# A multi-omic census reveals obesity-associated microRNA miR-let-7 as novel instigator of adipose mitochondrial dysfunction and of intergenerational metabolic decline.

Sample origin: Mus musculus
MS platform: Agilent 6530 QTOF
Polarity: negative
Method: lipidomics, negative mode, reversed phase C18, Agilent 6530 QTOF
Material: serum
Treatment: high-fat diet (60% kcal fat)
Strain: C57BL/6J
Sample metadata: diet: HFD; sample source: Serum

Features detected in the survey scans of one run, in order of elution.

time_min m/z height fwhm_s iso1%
13.49 309.175 1.4e3 16 -
13.49 915.004 1.3e3 5 -
13.49 289.033 1.2e3 3 -
13.49 447.031 3.2e3 9 -
13.49 446.981 2.8e3 9 -
13.49 745.031 1.6e3 21 -
13.49 327.116 1.1e3 4 -
13.49 374.995 1.1e3 6 -
13.49 793.017 1.1e3 2 -
13.50 100.999 2.1e3 3 -
13.50 353.208 1.2e3 5 -
13.51 341.108 1.4e3 5 -
13.51 233.033 1.2e3 30 -
13.51 421.157 1.2e3 10 -
13.51 963.020 1.1e3 21 -
13.51 370.015 1.1e3 13 -
13.52 702.029 1.2e3 68 -
13.52 169.064 1.2e3 11 -
13.53 221.001 1.3e3 8 -
13.54 827.030 1.3e3 9 -
13.54 99.008 1.1e3 33 -
13.54 711.021 1.2e3 13 -
13.55 422.136 1.3e3 15 -
13.55 814.995 1.3e3 27 -
13.55 978.994 1.2e3 100 -
13.56 958.982 1.3e3 21 -
13.57 239.002 1.3e3 4 -
13.57 594.974 1.3e3 3 -
13.58 311.165 1.5e3 5 -
13.58 241.098 1.4e3 4 -
13.59 520.960 1.9e3 8 -
13.59 373.205 1.3e3 17 -
13.59 160.978 3.2e3 298 -
13.59 613.010 2.2e3 29 -
13.59 337.233 1.1e3 15 -
13.59 851.001 1.1e3 18 -
13.59 932.998 1.1e3 54 -
13.60 859.015 1.3e3 21 -
13.60 568.994 1.1e3 4 -
13.61 100.999 2.3e3 4 -
